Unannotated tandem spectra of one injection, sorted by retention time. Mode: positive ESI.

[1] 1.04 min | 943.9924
386.471 (43); 406.846 (30); 442.494 (19); 451.498 (41); 474.898 (39); 507.493 (45); 590.969 (32); 598.682 (32); 669.701 (19); 690.749 (19); 692.808 (15); 731.052 (25); 760.061 (29); 789.991 (23); 826.089 (19); 836.709 (26); 837.930 (24); 840.833 (19); 875.012 (28); 882.040 (13); 903.970 (22); 928.659 (19); 943.994 (999)

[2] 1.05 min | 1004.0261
203.060 (59); 237.144 (94); 402.323 (123); 435.451 (65); 504.689 (52); 531.618 (31); 543.997 (54); 561.491 (79); 669.015 (100); 674.665 (63); 708.671 (88); 727.654 (72); 736.963 (62); 744.994 (47); 747.788 (58); 758.658 (43); 759.234 (81); 780.752 (54); 794.649 (75); 823.488 (92); 862.498 (35); 877.773 (62); 918.895 (67); 922.019 (231); 926.795 (64); 943.992 (999); 944.998 (352); 959.092 (67)

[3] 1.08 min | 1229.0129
292.204 (126); 308.199 (139); 330.894 (121); 575.758 (211); 648.981 (92); 743.880 (84); 786.898 (64); 830.735 (49); 912.655 (77); 921.984 (79); 936.952 (209); 938.474 (71); 943.986 (218); 953.580 (77); 954.533 (154); 1019.548 (125); 1025.628 (105); 1049.989 (68); 1102.981 (128); 1229.002 (999)

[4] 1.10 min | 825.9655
348.949 (94); 351.813 (77); 471.172 (64); 484.843 (63); 539.883 (46); 549.050 (48); 634.125 (46); 682.011 (47); 696.003 (44); 734.149 (56); 789.977 (40); 822.022 (122); 823.014 (61); 825.965 (999)

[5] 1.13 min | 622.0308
180.103 (132); 196.129 (70); 246.866 (42); 290.894 (63); 301.919 (72); 306.931 (57); 309.961 (55); 331.951 (107); 332.975 (44); 337.859 (48); 344.987 (57); 352.944 (72); 356.886 (43); 376.954 (78); 393.109 (44); 394.966 (64); 404.931 (68); 447.929 (51); 454.047 (69); 455.988 (39); 465.919 (66); 477.986 (103); 486.732 (40); 509.000 (51); 540.005 (271); 558.015 (102); 562.028 (43); 622.025 (999)

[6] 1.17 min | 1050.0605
581.825 (154); 634.734 (82); 663.933 (92); 679.658 (72); 681.226 (183); 686.690 (85); 732.732 (79); 764.512 (176); 770.911 (90); 803.872 (108); 838.511 (140); 850.817 (162); 879.598 (82); 922.005 (999); 922.125 (75); 923.045 (92); 925.026 (68); 943.967 (72); 995.941 (90); 997.900 (77); 1005.920 (84); 1005.985 (109); 1013.949 (137); 1023.979 (166); 1025.558 (80); 1029.911 (92); 1031.945 (99); 1048.010 (140)

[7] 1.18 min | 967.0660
433.484 (121); 475.871 (78); 566.724 (115); 593.868 (123); 595.017 (65); 596.723 (105); 604.709 (69); 657.981 (105); 670.703 (69); 682.719 (58); 702.645 (49); 751.169 (79); 751.285 (92); 763.292 (72); 790.685 (81); 798.840 (108); 806.257 (87); 806.825 (72); 837.733 (63); 869.093 (50); 905.997 (119); 922.005 (999); 923.005 (83); 924.018 (96)

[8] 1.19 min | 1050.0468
431.273 (115); 498.308 (94); 526.208 (136); 526.505 (68); 594.818 (64); 608.817 (72); 677.981 (71); 751.939 (95); 799.529 (59); 816.693 (112); 837.613 (56); 855.746 (98); 869.977 (116); 895.870 (60); 897.708 (68); 922.010 (999); 922.190 (68); 923.048 (90); 943.982 (106); 945.010 (70); 1005.976 (173); 1006.962 (115); 1014.931 (64); 1023.956 (283); 1024.998 (97); 1030.930 (65); 1047.908 (94); 1048.010 (56)

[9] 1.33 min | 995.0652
307.015 (88); 407.053 (156); 540.504 (95); 586.866 (102); 634.681 (77); 645.832 (136); 650.818 (108); 720.761 (75); 752.813 (66); 757.892 (115); 764.630 (102); 784.880 (59); 805.039 (97); 922.006 (999); 922.059 (306); 923.019 (391); 923.063 (297); 924.018 (135)

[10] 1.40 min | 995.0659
490.050 (63); 497.526 (89); 532.016 (91); 581.087 (68); 582.737 (70); 627.672 (59); 630.950 (103); 634.895 (98); 649.009 (65); 680.865 (76); 690.129 (80); 704.810 (105); 712.021 (59); 716.870 (90); 718.683 (63); 718.974 (60); 751.993 (75); 769.095 (58); 778.560 (72); 810.645 (115); 822.891 (60); 834.684 (70); 860.855 (67); 871.852 (84); 888.907 (77); 922.004 (999); 923.018 (225); 973.931 (63)

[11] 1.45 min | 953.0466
395.481 (162); 424.474 (181); 441.384 (75); 498.488 (94); 507.486 (134); 535.746 (149); 554.890 (68); 596.659 (196); 664.477 (66); 675.812 (68); 685.926 (90); 691.811 (143); 704.453 (87); 724.773 (124); 727.968 (90); 732.521 (113); 752.769 (88); 752.806 (147); 767.073 (94); 769.998 (85); 817.058 (53); 922.013 (999); 923.015 (263); 926.933 (79)

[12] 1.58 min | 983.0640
352.888 (50); 461.045 (49); 476.936 (75); 544.794 (64); 562.851 (50); 617.129 (41); 652.624 (38); 677.968 (95); 685.136 (44); 699.670 (34); 759.827 (73); 770.702 (33); 778.826 (32); 797.456 (42); 808.057 (57); 815.899 (54); 816.882 (52); 828.809 (56); 837.048 (33); 852.966 (47); 915.499 (31); 922.009 (999); 922.762 (43); 922.862 (31); 923.025 (255); 924.003 (134); 943.988 (123); 979.990 (49)

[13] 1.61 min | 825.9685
254.070 (89); 258.853 (63); 258.946 (67); 299.121 (176); 356.982 (96); 396.962 (100); 430.963 (92); 442.000 (119); 444.856 (84); 456.895 (122); 550.649 (67); 575.827 (92); 598.772 (70); 612.769 (84); 614.833 (77); 669.070 (102); 671.853 (76); 689.988 (57); 691.967 (51); 693.942 (131); 697.027 (70); 733.979 (82); 744.030 (64); 757.009 (42); 822.001 (182); 822.997 (68); 825.961 (999)

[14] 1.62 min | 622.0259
369.062 (21); 369.794 (20); 398.834 (38); 412.004 (68); 414.977 (63); 417.964 (48); 426.969 (55); 431.142 (38); 434.965 (51); 440.341 (52); 452.735 (50); 470.178 (28); 475.996 (84); 477.988 (85); 488.135 (75); 501.096 (48); 531.126 (51); 540.014 (118); 558.026 (120); 561.008 (91); 622.033 (999)

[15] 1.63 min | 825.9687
342.074 (45); 456.824 (63); 494.852 (66); 510.675 (133); 542.982 (58); 574.856 (37); 581.927 (59); 582.923 (82); 592.836 (70); 601.833 (91); 618.748 (68); 630.247 (97); 652.964 (85); 675.980 (101); 709.693 (57); 736.938 (70); 749.549 (47); 786.012 (66); 790.025 (35); 806.724 (46); 822.030 (163); 823.014 (41); 824.020 (46); 825.970 (999)

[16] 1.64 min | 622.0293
200.033 (42); 252.882 (74); 258.938 (88); 276.770 (75); 289.946 (97); 291.936 (33); 351.952 (91); 390.216 (55); 403.190 (47); 418.029 (77); 425.953 (77); 430.875 (61); 441.066 (96); 441.904 (118); 450.919 (68); 455.971 (69); 469.784 (89); 472.784 (53); 477.992 (100); 480.827 (68); 492.436 (75); 512.883 (41); 540.008 (262); 582.862 (82); 585.243 (69); 604.007 (61); 622.028 (999)

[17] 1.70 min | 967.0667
373.922 (76); 398.449 (144); 467.442 (185); 566.767 (114); 570.774 (84); 607.905 (91); 612.719 (67); 619.878 (72); 632.582 (104); 680.631 (121); 718.741 (97); 766.917 (65); 774.088 (150); 779.579 (153); 784.630 (123); 789.987 (93); 793.174 (84); 799.197 (114); 808.989 (81); 819.679 (142); 828.934 (183); 837.931 (146); 842.089 (62); 922.004 (999); 923.006 (107); 923.028 (148); 923.998 (128); 924.047 (86)

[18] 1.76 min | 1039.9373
299.154 (84); 309.180 (44); 355.068 (133); 413.254 (71); 486.322 (119); 641.772 (138); 660.647 (62); 715.673 (76); 752.681 (131); 780.985 (81); 816.814 (153); 860.903 (151); 873.968 (49); 886.246 (62); 908.590 (106); 914.496 (97); 922.005 (999); 926.054 (64); 944.024 (247); 945.212 (71); 995.962 (67); 1005.972 (62); 1015.947 (71); 1021.954 (186); 1024.390 (149); 1037.894 (54); 1039.936 (126)

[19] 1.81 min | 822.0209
250.874 (98); 330.914 (125); 377.156 (149); 379.825 (150); 428.878 (68); 516.898 (137); 520.010 (141); 520.636 (65); 538.725 (86); 538.819 (90); 587.879 (143); 612.716 (66); 618.961 (117); 637.641 (111); 645.825 (107); 645.863 (158); 653.057 (121); 657.912 (184); 658.718 (100); 659.166 (92); 667.290 (61); 683.204 (168); 684.983 (100); 693.990 (199); 703.762 (133); 714.656 (137); 763.291 (66); 822.018 (999)

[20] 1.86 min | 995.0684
532.005 (101); 556.573 (82); 582.631 (97); 591.968 (97); 675.686 (72); 697.742 (115); 708.811 (94); 740.537 (48); 744.821 (81); 756.828 (97); 780.114 (71); 784.841 (62); 835.732 (68); 922.004 (999); 923.015 (245); 923.055 (173); 929.141 (39)

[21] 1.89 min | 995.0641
279.150 (72); 361.184 (106); 459.873 (97); 511.235 (69); 515.004 (153); 605.193 (74); 688.901 (68); 691.735 (51); 696.630 (115); 705.003 (69); 771.855 (67); 780.112 (150); 922.014 (999); 922.334 (75); 923.014 (372); 923.164 (72); 924.013 (40); 959.963 (56); 979.982 (61)

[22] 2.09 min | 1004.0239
525.932 (158); 579.669 (126); 608.994 (102); 633.629 (61); 639.832 (130); 650.789 (123); 660.563 (89); 679.609 (130); 684.927 (68); 687.840 (117); 730.782 (88); 742.973 (156); 749.582 (79); 789.927 (53); 800.447 (110); 810.970 (154); 830.050 (135); 851.990 (107); 860.854 (105); 922.019 (280); 943.991 (999); 944.986 (442); 946.978 (105); 948.438 (51); 985.616 (77); 995.913 (72)

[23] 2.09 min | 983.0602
227.041 (102); 391.940 (143); 421.221 (47); 468.993 (75); 570.749 (60); 583.953 (118); 628.773 (72); 653.382 (57); 672.991 (78); 679.705 (82); 694.761 (46); 710.229 (64); 710.970 (51); 726.720 (45); 741.650 (82); 770.595 (99); 776.695 (93); 788.704 (73); 799.693 (45); 816.537 (47); 818.684 (122); 922.008 (999); 923.012 (140); 924.014 (61); 943.975 (284); 944.060 (60); 944.971 (98); 973.869 (52)

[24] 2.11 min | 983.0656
338.023 (53); 449.421 (70); 457.045 (50); 535.800 (59); 554.134 (53); 648.740 (59); 658.848 (73); 708.907 (52); 710.849 (75); 733.020 (38); 741.696 (52); 757.702 (46); 769.906 (42); 810.678 (40); 823.048 (71); 831.029 (106); 832.743 (80); 863.957 (60); 881.838 (59); 881.954 (48); 896.372 (49); 922.008 (999); 922.142 (124); 923.035 (209); 943.992 (186); 944.029 (136); 944.995 (70); 980.021 (73)

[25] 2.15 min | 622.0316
280.958 (46); 308.929 (37); 322.975 (47); 348.825 (44); 359.028 (53); 372.885 (111); 385.847 (35); 395.089 (76); 405.458 (36); 412.707 (59); 415.968 (28); 420.925 (81); 425.038 (58); 428.809 (67); 445.817 (51); 456.997 (59); 483.018 (62); 484.877 (32); 500.917 (81); 507.209 (45); 537.122 (44); 539.995 (78); 540.026 (85); 558.017 (111); 581.880 (51); 586.044 (72); 602.351 (44); 622.028 (999)

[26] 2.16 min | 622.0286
238.940 (67); 242.963 (53); 271.945 (61); 272.805 (34); 289.930 (40); 328.974 (33); 337.106 (42); 356.218 (48); 368.910 (37); 394.014 (36); 399.855 (42); 412.879 (36); 413.977 (44); 415.969 (32); 417.959 (63); 457.981 (51); 464.906 (43); 475.998 (63); 477.987 (36); 490.854 (33); 491.085 (32); 499.186 (33); 500.860 (30); 540.002 (152); 558.019 (57); 577.081 (42); 602.119 (57); 622.027 (999)

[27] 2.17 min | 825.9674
227.913 (122); 317.003 (122); 357.902 (116); 423.736 (51); 460.903 (65); 469.062 (87); 526.906 (69); 541.225 (88); 556.740 (41); 601.959 (86); 611.856 (41); 618.897 (102); 637.913 (91); 640.909 (49); 642.741 (109); 643.910 (124); 693.938 (44); 694.020 (41); 711.956 (77); 733.956 (83); 751.141 (95); 822.019 (201); 823.004 (88); 825.967 (999)

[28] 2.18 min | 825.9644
276.088 (91); 287.857 (109); 311.017 (142); 330.955 (87); 362.993 (87); 441.939 (114); 470.687 (190); 499.827 (114); 530.755 (154); 543.684 (87); 554.729 (102); 554.854 (99); 572.743 (106); 574.016 (147); 578.922 (109); 581.919 (78); 666.811 (73); 684.701 (137); 693.962 (241); 695.936 (140); 700.753 (74); 704.011 (104); 705.728 (109); 709.060 (116); 747.000 (144); 822.024 (175); 823.009 (79); 825.977 (999)

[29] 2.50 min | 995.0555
427.965 (91); 431.162 (52); 509.862 (100); 510.757 (100); 580.847 (44); 601.943 (95); 662.690 (38); 684.939 (71); 754.548 (38); 770.826 (58); 771.607 (45); 772.680 (78); 776.736 (66); 785.034 (37); 790.680 (84); 824.453 (63); 877.064 (82); 913.138 (80); 922.008 (999); 923.014 (234); 927.034 (84); 930.089 (37); 934.283 (44); 993.294 (115)

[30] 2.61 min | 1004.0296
466.373 (76); 540.510 (90); 595.645 (65); 660.776 (63); 697.067 (64); 699.644 (97); 708.622 (93); 720.781 (64); 730.805 (92); 735.839 (65); 757.942 (78); 758.482 (57); 760.679 (59); 763.152 (70); 790.855 (56); 794.801 (56); 819.809 (63); 831.807 (93); 845.950 (61); 845.982 (88); 881.971 (74); 883.184 (54); 910.898 (65); 921.999 (59); 923.010 (118); 943.991 (999); 944.954 (97); 945.011 (216)

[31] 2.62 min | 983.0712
359.012 (91); 396.297 (99); 432.845 (88); 566.797 (81); 604.842 (96); 606.791 (163); 677.978 (98); 683.074 (83); 694.240 (67); 700.668 (71); 703.781 (140); 714.636 (162); 715.733 (91); 732.724 (88); 754.948 (83); 761.847 (135); 761.886 (126); 774.506 (108); 808.007 (72); 829.078 (66); 876.288 (81); 896.764 (69); 922.016 (999); 922.306 (93); 923.016 (960); 924.930 (79); 943.996 (271); 949.565 (128)

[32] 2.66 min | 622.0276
263.008 (46); 295.254 (50); 302.893 (43); 309.007 (77); 347.937 (61); 382.896 (63); 393.972 (61); 404.486 (68); 415.127 (54); 415.964 (65); 441.904 (66); 455.978 (77); 463.849 (58); 470.886 (94); 475.064 (43); 477.981 (80); 491.783 (51); 506.846 (61); 518.937 (49); 519.470 (79); 521.020 (47); 540.009 (161); 548.163 (83); 548.781 (80); 552.924 (50); 558.014 (122); 606.891 (61); 622.029 (999)

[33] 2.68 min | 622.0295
207.971 (143); 244.902 (128); 286.916 (122); 333.949 (96); 339.900 (81); 379.138 (89); 384.973 (57); 386.338 (107); 395.963 (93); 396.948 (63); 406.847 (173); 415.974 (81); 436.967 (105); 445.171 (122); 447.838 (104); 461.119 (141); 475.084 (110); 475.995 (87); 479.017 (93); 497.976 (87); 508.875 (62); 524.892 (45); 539.224 (99); 540.004 (191); 558.023 (111); 563.396 (77); 576.801 (110); 622.026 (999)

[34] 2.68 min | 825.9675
370.833 (151); 428.900 (70); 480.820 (123); 502.962 (115); 554.849 (70); 561.743 (108); 562.854 (120); 581.943 (112); 609.427 (122); 618.798 (70); 648.635 (125); 653.812 (92); 666.626 (88); 668.849 (60); 673.503 (140); 688.868 (48); 693.979 (130); 706.761 (92); 709.019 (88); 734.889 (113); 784.014 (78); 822.039 (105); 824.066 (178); 825.975 (999)

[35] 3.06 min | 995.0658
376.933 (166); 430.037 (194); 516.811 (90); 518.858 (135); 521.992 (231); 608.799 (102); 609.969 (92); 635.917 (103); 652.779 (139); 652.958 (62); 715.964 (90); 716.794 (55); 722.099 (62); 756.531 (62); 760.803 (190); 768.945 (98); 796.956 (96); 844.180 (154); 856.941 (83); 901.049 (130); 917.235 (103); 922.011 (999); 923.009 (307); 924.022 (92); 924.067 (117); 925.337 (117); 926.952 (94); 933.906 (107)

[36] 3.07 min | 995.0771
476.118 (98); 531.076 (109); 561.316 (42); 589.224 (89); 609.849 (87); 632.916 (70); 664.757 (65); 674.872 (55); 694.914 (66); 724.720 (62); 730.791 (48); 747.720 (35); 748.727 (65); 752.967 (68); 769.032 (100); 790.924 (91); 799.736 (53); 814.866 (66); 819.106 (65); 840.781 (64); 844.903 (56); 845.929 (56); 905.748 (55); 921.999 (999); 922.083 (91); 923.004 (241)

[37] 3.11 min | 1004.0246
463.144 (107); 476.733 (49); 520.501 (103); 538.817 (55); 543.496 (75); 590.884 (51); 595.072 (53); 615.790 (75); 653.988 (54); 664.993 (70); 673.741 (51); 681.777 (85); 682.686 (74); 694.753 (54); 707.898 (67); 748.701 (74); 761.024 (65); 787.634 (56); 809.599 (63); 825.940 (83); 943.988 (999); 944.106 (132); 944.179 (82); 944.996 (106); 945.071 (112); 945.999 (86); 946.999 (55); 980.490 (47)

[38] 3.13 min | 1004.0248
271.148 (85); 294.177 (78); 312.831 (96); 368.902 (110); 379.228 (73); 473.980 (96); 484.100 (93); 491.151 (68); 533.782 (70); 544.016 (126); 577.962 (128); 581.682 (70); 634.822 (82); 688.316 (126); 703.202 (196); 708.778 (82); 715.839 (79); 717.054 (78); 747.768 (110); 748.127 (99); 769.153 (93); 868.707 (103); 873.117 (100); 943.991 (999); 945.011 (325); 946.002 (116); 960.900 (93); 1002.011 (99)

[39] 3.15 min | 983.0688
271.149 (64); 391.038 (98); 444.045 (103); 445.422 (124); 480.342 (185); 483.745 (131); 608.678 (99); 628.872 (103); 641.770 (135); 651.946 (91); 658.995 (114); 679.881 (53); 748.880 (85); 772.674 (70); 785.632 (106); 790.328 (63); 794.963 (103); 803.048 (59); 807.980 (53); 809.822 (99); 822.869 (61); 838.780 (65); 842.213 (84); 851.944 (123); 922.013 (999); 922.997 (208); 924.032 (86); 943.975 (138)

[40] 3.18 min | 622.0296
204.960 (72); 250.920 (121); 310.012 (66); 342.974 (95); 364.767 (78); 371.088 (151); 372.817 (56); 373.979 (61); 375.119 (144); 376.797 (79); 387.029 (72); 415.910 (85); 432.826 (70); 451.984 (102); 457.007 (79); 458.919 (88); 474.968 (84); 477.989 (132); 493.835 (126); 496.761 (51); 499.952 (88); 517.852 (86); 524.203 (90); 539.999 (206); 541.017 (57); 561.442 (150); 592.965 (65); 622.033 (999)

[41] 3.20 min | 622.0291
275.077 (102); 330.888 (145); 336.951 (108); 360.904 (105); 395.967 (76); 412.460 (183); 413.986 (76); 445.961 (156); 450.814 (108); 455.982 (77); 464.108 (70); 466.846 (118); 475.040 (76); 476.017 (124); 495.078 (74); 514.202 (76); 519.242 (126); 540.003 (260); 573.005 (97); 606.068 (86); 622.035 (999)

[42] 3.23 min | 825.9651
300.969 (164); 310.793 (160); 324.797 (197); 329.022 (86); 398.981 (88); 426.997 (98); 482.936 (155); 504.772 (74); 526.730 (86); 528.803 (88); 548.882 (158); 560.867 (148); 570.026 (114); 573.231 (102); 587.858 (92); 596.845 (54); 604.727 (193); 608.782 (112); 623.911 (60); 669.080 (106); 723.022 (116); 747.005 (120); 752.961 (78); 771.276 (86); 821.994 (80); 822.032 (187); 823.034 (128); 825.965 (999)

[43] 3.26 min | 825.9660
273.151 (183); 312.014 (115); 339.945 (143); 340.978 (82); 352.830 (83); 390.086 (137); 426.824 (68); 458.889 (122); 492.926 (72); 513.178 (94); 528.757 (97); 536.709 (111); 545.555 (99); 550.870 (128); 551.070 (69); 552.795 (94); 555.258 (95); 577.969 (103); 618.978 (74); 624.962 (99); 626.543 (105); 632.760 (89); 637.674 (80); 659.807 (71); 698.227 (75); 789.991 (71); 822.012 (174); 825.961 (999)

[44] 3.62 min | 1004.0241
279.131 (89); 335.184 (55); 361.151 (52); 533.796 (67); 566.936 (110); 598.774 (50); 626.846 (50); 631.874 (63); 640.757 (53); 685.449 (98); 699.838 (56); 701.836 (61); 721.724 (65); 725.525 (103); 734.619 (57); 787.952 (71); 797.846 (78); 808.770 (61); 813.073 (68); 829.975 (63); 862.960 (84); 872.037 (55); 872.897 (60); 881.952 (108); 882.966 (65); 943.990 (999); 945.005 (249); 945.989 (105)

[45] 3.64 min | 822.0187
415.872 (298); 418.165 (143); 518.784 (146); 519.948 (140); 560.792 (317); 572.023 (281); 607.666 (168); 628.696 (253); 632.805 (146); 637.452 (81); 647.234 (73); 664.676 (101); 689.091 (118); 690.884 (112); 692.735 (101); 693.941 (171); 693.984 (79); 695.143 (182); 698.146 (138); 714.916 (87); 718.804 (157); 730.946 (101); 763.141 (98); 775.553 (143); 822.015 (999)

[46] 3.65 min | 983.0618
369.710 (73); 417.054 (120); 462.911 (74); 483.052 (140); 492.097 (74); 503.097 (78); 556.688 (74); 556.917 (56); 626.621 (43); 672.587 (47); 690.920 (80); 705.876 (120); 727.545 (76); 730.728 (82); 744.796 (54); 780.942 (43); 787.107 (73); 790.016 (130); 808.962 (73); 823.776 (60); 846.934 (78); 851.008 (56); 890.802 (55); 902.048 (67); 922.008 (999); 923.006 (269); 924.025 (52); 943.982 (130)

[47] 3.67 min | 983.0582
325.225 (114); 341.015 (114); 413.272 (104); 428.049 (84); 468.777 (78); 490.752 (93); 500.932 (92); 507.498 (115); 532.882 (110); 534.778 (121); 597.931 (86); 607.783 (90); 612.008 (81); 680.937 (95); 732.629 (84); 742.668 (159); 752.947 (95); 772.662 (78); 786.686 (81); 810.017 (93); 818.831 (76); 856.184 (132); 862.240 (104); 906.987 (93); 922.008 (999); 922.987 (263); 944.005 (338); 945.005 (81)

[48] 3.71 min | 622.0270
282.020 (110); 294.923 (101); 304.111 (92); 306.767 (123); 349.962 (148); 377.906 (89); 390.864 (103); 391.984 (101); 402.719 (110); 405.150 (109); 405.931 (176); 406.048 (154); 431.979 (132); 449.118 (96); 464.857 (95); 474.932 (141); 477.990 (117); 493.231 (85); 519.042 (166); 521.031 (107); 521.913 (95); 524.929 (110); 527.931 (96); 535.106 (127); 540.012 (137); 558.019 (138); 620.170 (82); 622.032 (999)

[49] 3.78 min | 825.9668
169.043 (159); 267.030 (159); 337.020 (145); 385.015 (62); 428.980 (115); 446.815 (223); 458.780 (124); 484.112 (59); 485.759 (101); 487.924 (104); 498.974 (57); 532.911 (134); 544.951 (102); 546.006 (97); 552.774 (121); 574.975 (101); 581.977 (159); 624.789 (124); 632.749 (99); 671.930 (128); 679.061 (117); 693.981 (97); 694.024 (97); 728.784 (64); 822.006 (183); 823.023 (95); 825.970 (999)

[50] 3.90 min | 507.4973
222.965 (274); 242.894 (360); 259.925 (208); 265.175 (349); 316.915 (376); 337.203 (235); 341.028 (247); 341.065 (125); 353.091 (235); 362.935 (196); 363.965 (278); 364.776 (208); 379.904 (368); 386.477 (999); 386.829 (215); 391.025 (262); 395.986 (298); 404.990 (204); 420.928 (145); 424.493 (290); 442.493 (306); 451.929 (337); 455.198 (255); 467.149 (337)

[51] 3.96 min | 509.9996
218.948 (293); 258.754 (192); 264.038 (264); 337.209 (330); 339.972 (224); 353.126 (227); 368.965 (238); 368.987 (261); 374.768 (293); 377.982 (198); 386.341 (233); 395.486 (422); 414.466 (201); 415.069 (233); 418.878 (224); 424.000 (247); 424.500 (299); 424.970 (235); 432.482 (281); 433.480 (606); 433.949 (301); 442.488 (999); 448.152 (210); 451.486 (336); 451.996 (330); 460.495 (221); 507.910 (212); 508.005 (270)

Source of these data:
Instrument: maXis
Study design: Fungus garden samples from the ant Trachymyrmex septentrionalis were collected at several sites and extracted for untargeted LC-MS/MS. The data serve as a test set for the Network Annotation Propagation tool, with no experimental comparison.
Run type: blank
Method: C18 reversed phase, ESI, maXis Q-TOF
Study: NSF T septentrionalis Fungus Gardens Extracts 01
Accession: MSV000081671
